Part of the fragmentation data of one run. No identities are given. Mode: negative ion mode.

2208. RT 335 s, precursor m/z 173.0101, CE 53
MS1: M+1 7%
58.030 -- 100
85.030 -- 65
122.776 -- 42
122.808 -- 44
160.564 -- 39

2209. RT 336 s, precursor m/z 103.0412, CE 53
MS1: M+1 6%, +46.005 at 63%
54.990 -- 37
57.034 -- 100
75.912 -- 46
91.972 -- 68
91.977 -- 67
103.042 -- 62

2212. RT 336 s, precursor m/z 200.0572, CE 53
61.035 -- 44
63.971 -- 46
82.030 -- 79
91.977 -- 52
110.026 -- 100
134.850 -- 54
167.211 -- 51

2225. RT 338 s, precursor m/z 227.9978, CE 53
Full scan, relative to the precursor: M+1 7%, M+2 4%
51.916 -- 4
73.919 -- 4
79.958 -- 37
88.094 -- 4
92.051 -- 17
120.047 -- 30
147.034 -- 8
148.042 -- 100
227.998 -- 32

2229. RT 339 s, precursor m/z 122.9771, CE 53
50.347 -- 7
54.797 -- 7
79.958 -- 100
94.982 -- 19
122.977 -- 34

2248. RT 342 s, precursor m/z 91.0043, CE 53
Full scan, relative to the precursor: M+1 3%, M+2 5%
77.306 -- 100

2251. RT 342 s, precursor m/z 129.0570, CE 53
64.926 -- 40
84.944 -- 42
85.030 -- 64
91.973 -- 100

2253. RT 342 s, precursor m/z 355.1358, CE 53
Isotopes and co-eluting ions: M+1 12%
61.988 -- 100
91.023 -- 30
126.906 -- 32
191.842 -- 32

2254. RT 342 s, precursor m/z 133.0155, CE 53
52.902 -- 17
71.014 -- 72
115.005 -- 100
133.016 -- 32

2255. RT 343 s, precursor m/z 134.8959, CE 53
79.004 -- 18
99.927 -- 25
134.896 -- 100

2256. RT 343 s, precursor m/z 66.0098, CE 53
51.459 -- 3
53.034 -- 3
58.567 -- 3
59.373 -- 3
66.010 -- 100

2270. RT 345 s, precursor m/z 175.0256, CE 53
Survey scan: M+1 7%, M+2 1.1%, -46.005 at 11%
56.774 -- 23
73.262 -- 29
74.592 -- 27
87.009 -- 100
94.818 -- 29
107.317 -- 26
109.126 -- 33
112.389 -- 31
151.031 -- 30

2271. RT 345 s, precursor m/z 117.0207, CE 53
73.030 -- 38
74.061 -- 19
99.927 -- 100

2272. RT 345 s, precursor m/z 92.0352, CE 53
61.895 -- 21
92.035 -- 100

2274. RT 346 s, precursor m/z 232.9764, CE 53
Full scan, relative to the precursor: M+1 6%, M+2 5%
108.023 -- 33
109.031 -- 100
111.840 -- 10
144.002 -- 9
153.021 -- 59
157.089 -- 10
232.976 -- 20

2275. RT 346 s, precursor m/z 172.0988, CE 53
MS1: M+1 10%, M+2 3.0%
61.914 -- 48
64.931 -- 50
91.973 -- 63
91.978 -- 51
110.099 -- 100

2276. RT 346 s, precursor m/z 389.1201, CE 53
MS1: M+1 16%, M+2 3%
55.903 -- 19
61.988 -- 100
91.976 -- 27
313.302 -- 24

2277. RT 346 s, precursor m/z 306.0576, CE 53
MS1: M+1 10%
51.952 -- 45
61.988 -- 48
65.075 -- 56
91.974 -- 100
127.920 -- 65
239.022 -- 59

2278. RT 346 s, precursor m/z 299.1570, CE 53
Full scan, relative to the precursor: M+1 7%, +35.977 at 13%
69.893 -- 54
91.976 -- 100
146.067 -- 54
150.015 -- 64
179.117 -- 78
209.846 -- 55
240.912 -- 59

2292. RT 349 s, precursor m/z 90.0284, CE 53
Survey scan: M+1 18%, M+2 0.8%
52.767 -- 5
59.905 -- 6
68.406 -- 6
71.371 -- 6
80.417 -- 6
85.818 -- 6
90.028 -- 100

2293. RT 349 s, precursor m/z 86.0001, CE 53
86.000 -- 100

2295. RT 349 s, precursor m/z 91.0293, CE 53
68.901 -- 47
76.953 -- 41
84.948 -- 48
91.029 -- 100

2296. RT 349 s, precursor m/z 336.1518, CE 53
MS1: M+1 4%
60.962 -- 67
65.011 -- 67
76.012 -- 68
101.021 -- 69
141.820 -- 72
153.106 -- 100
158.065 -- 78

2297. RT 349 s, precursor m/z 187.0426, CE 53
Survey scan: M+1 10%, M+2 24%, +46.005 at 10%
71.968 -- 22
83.037 -- 21
91.976 -- 32
115.022 -- 100
122.834 -- 24
187.043 -- 96

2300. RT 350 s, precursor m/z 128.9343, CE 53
53.991 -- 89
56.304 -- 82
60.419 -- 90
62.772 -- 94
64.042 -- 90
64.666 -- 92
70.859 -- 88
71.610 -- 89
73.772 -- 100
78.729 -- 94

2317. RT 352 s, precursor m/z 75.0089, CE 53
53.245 -- 16
55.917 -- 16
57.102 -- 18
60.830 -- 17
62.638 -- 19
75.009 -- 100

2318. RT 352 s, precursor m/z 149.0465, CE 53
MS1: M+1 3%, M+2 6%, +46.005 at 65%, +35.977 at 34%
54.820 -- 66
56.991 -- 64
60.965 -- 65
69.443 -- 75
74.353 -- 71
91.976 -- 100
118.689 -- 74
120.690 -- 66
140.789 -- 75

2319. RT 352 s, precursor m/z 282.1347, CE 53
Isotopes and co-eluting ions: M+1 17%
59.014 -- 100
67.940 -- 71
88.049 -- 68
175.835 -- 84
282.134 -- 79

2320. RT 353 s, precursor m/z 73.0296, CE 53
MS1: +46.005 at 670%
60.849 -- 30
63.464 -- 31
69.575 -- 35
73.030 -- 100

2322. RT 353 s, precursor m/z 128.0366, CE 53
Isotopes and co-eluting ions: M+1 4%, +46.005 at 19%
51.370 -- 40
52.447 -- 37
54.453 -- 43
63.667 -- 40
66.053 -- 40
68.258 -- 42
88.330 -- 50
128.037 -- 100

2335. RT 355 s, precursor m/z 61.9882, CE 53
61.988 -- 100

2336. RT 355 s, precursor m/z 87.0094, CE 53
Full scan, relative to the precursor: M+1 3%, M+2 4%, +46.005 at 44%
54.761 -- 18
62.358 -- 20
70.386 -- 20
87.009 -- 100

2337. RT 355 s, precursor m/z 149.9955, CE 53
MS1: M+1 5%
51.427 -- 81
65.813 -- 89
76.376 -- 70
77.875 -- 72
91.974 -- 97
92.642 -- 75
103.630 -- 88
106.006 -- 100
129.677 -- 87
133.293 -- 95
146.363 -- 79

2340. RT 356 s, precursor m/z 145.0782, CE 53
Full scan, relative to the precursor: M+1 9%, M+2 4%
76.006 -- 24
140.148 -- 27
145.078 -- 100

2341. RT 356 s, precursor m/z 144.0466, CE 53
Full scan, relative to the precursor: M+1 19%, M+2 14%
54.242 -- 7
62.635 -- 9
71.398 -- 8
91.644 -- 10
97.432 -- 8
116.052 -- 14
139.790 -- 8
144.047 -- 100

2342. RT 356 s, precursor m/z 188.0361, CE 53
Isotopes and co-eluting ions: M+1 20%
51.581 -- 4
62.655 -- 5
89.111 -- 6
144.047 -- 100

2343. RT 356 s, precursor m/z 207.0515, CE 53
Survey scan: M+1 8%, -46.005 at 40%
50.285 -- 59
55.098 -- 57
55.918 -- 59
87.009 -- 100
88.707 -- 66
114.204 -- 74

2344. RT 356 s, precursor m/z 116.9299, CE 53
63.922 -- 20
73.030 -- 62
99.927 -- 100
116.930 -- 59

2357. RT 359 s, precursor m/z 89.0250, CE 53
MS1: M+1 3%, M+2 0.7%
71.014 -- 2
87.009 -- 2
89.025 -- 100

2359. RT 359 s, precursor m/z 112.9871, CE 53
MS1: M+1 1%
53.255 -- 13
67.135 -- 15
68.996 -- 100
73.253 -- 17
75.177 -- 13
90.943 -- 20
96.504 -- 17
103.010 -- 21

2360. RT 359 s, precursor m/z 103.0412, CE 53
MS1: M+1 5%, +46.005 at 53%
51.062 -- 25
51.663 -- 22
53.827 -- 23
54.450 -- 22
57.034 -- 72
66.342 -- 27
72.581 -- 27
81.412 -- 31
87.744 -- 31
90.785 -- 27
103.041 -- 100

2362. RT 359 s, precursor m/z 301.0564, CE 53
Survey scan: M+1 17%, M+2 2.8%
55.473 -- 39
60.261 -- 36
66.696 -- 49
85.031 -- 50
91.974 -- 100
93.436 -- 44
142.251 -- 46
196.606 -- 49
301.058 -- 59

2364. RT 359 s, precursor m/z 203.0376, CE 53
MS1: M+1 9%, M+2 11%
58.125 -- 60
61.766 -- 56
61.826 -- 60
88.041 -- 84
91.975 -- 100
92.753 -- 72
129.921 -- 72

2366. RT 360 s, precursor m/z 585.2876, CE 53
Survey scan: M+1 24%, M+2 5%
65.021 -- 44
79.903 -- 41
91.973 -- 100
94.099 -- 44
171.030 -- 54
237.085 -- 54
242.790 -- 50
245.804 -- 52
344.007 -- 52
476.797 -- 55

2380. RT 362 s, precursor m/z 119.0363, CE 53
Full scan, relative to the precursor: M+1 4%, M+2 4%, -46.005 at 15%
72.993 -- 52
73.030 -- 13
75.009 -- 33
90.089 -- 11
119.036 -- 100

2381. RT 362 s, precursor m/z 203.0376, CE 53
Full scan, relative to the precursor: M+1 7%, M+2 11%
61.091 -- 10
61.983 -- 11
73.031 -- 11
115.022 -- 100
203.038 -- 75

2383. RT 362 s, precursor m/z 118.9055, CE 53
51.540 -- 14
60.558 -- 19
72.993 -- 100
75.009 -- 76
90.221 -- 20

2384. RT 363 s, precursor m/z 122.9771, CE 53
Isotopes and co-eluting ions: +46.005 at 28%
63.946 -- 7
79.958 -- 100
91.976 -- 21
94.982 -- 13
122.977 -- 37

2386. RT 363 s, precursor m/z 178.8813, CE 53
57.976 -- 100
67.747 -- 33
71.604 -- 33
75.350 -- 36
102.369 -- 43
165.816 -- 35

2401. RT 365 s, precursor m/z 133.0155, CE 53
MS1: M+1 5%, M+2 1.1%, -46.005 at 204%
71.014 -- 86
72.993 -- 20
110.091 -- 8
115.005 -- 100
133.015 -- 33

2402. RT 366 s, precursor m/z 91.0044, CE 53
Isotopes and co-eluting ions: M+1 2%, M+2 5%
54.523 -- 85
56.762 -- 87
57.025 -- 99
58.665 -- 84
68.445 -- 100

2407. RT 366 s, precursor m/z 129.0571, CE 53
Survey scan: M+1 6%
57.317 -- 32
57.877 -- 35
91.974 -- 100

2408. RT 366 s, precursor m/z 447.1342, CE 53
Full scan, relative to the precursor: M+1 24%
77.041 -- 4
78.959 -- 100
91.973 -- 13
149.002 -- 15
221.080 -- 5
345.409 -- 5
347.733 -- 5
369.038 -- 6
447.134 -- 42

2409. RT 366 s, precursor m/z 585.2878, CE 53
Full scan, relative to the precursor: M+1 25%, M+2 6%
54.247 -- 75
55.721 -- 62
69.493 -- 67
91.977 -- 100
128.393 -- 75
171.682 -- 73
394.329 -- 80

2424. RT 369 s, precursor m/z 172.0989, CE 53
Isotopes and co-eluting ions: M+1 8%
71.014 -- 22
86.937 -- 20
110.099 -- 100
115.078 -- 58

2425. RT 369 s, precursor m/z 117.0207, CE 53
73.030 -- 61
91.974 -- 45
99.927 -- 100

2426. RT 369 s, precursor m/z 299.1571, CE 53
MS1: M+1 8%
59.014 -- 62
90.971 -- 31
116.112 -- 38
148.931 -- 34
179.116 -- 100

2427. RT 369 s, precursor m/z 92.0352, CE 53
53.263 -- 22
58.795 -- 22
77.038 -- 24
92.035 -- 100

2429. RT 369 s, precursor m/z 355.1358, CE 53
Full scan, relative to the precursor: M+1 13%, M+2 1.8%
61.988 -- 100
87.919 -- 31
145.964 -- 35
252.108 -- 39
267.961 -- 33
279.066 -- 35
321.977 -- 35
346.052 -- 37

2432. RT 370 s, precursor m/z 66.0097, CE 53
62.355 -- 5
62.614 -- 4
63.653 -- 4
66.010 -- 100

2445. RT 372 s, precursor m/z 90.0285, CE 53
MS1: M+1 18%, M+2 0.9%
56.839 -- 4
77.226 -- 4
80.369 -- 4
80.876 -- 4
90.028 -- 100

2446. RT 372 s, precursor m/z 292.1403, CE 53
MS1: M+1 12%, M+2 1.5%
54.031 -- 57
59.014 -- 66
80.991 -- 70
96.961 -- 67
173.102 -- 100

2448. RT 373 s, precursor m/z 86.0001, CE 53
53.519 -- 18
83.054 -- 21
86.000 -- 100

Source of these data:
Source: Rattus norvegicus
Acquired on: Thermo Q Exactive Orbitrap
Dose: 15 mg/kg/day
Treatment: fluoxetine
Time: 3 weeks treatment
Material: serum
Health: control (group housed)
This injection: chromatography: HILIC; SeQuant ZIC-HILIC (150 x 2.1mm,5um)
Study: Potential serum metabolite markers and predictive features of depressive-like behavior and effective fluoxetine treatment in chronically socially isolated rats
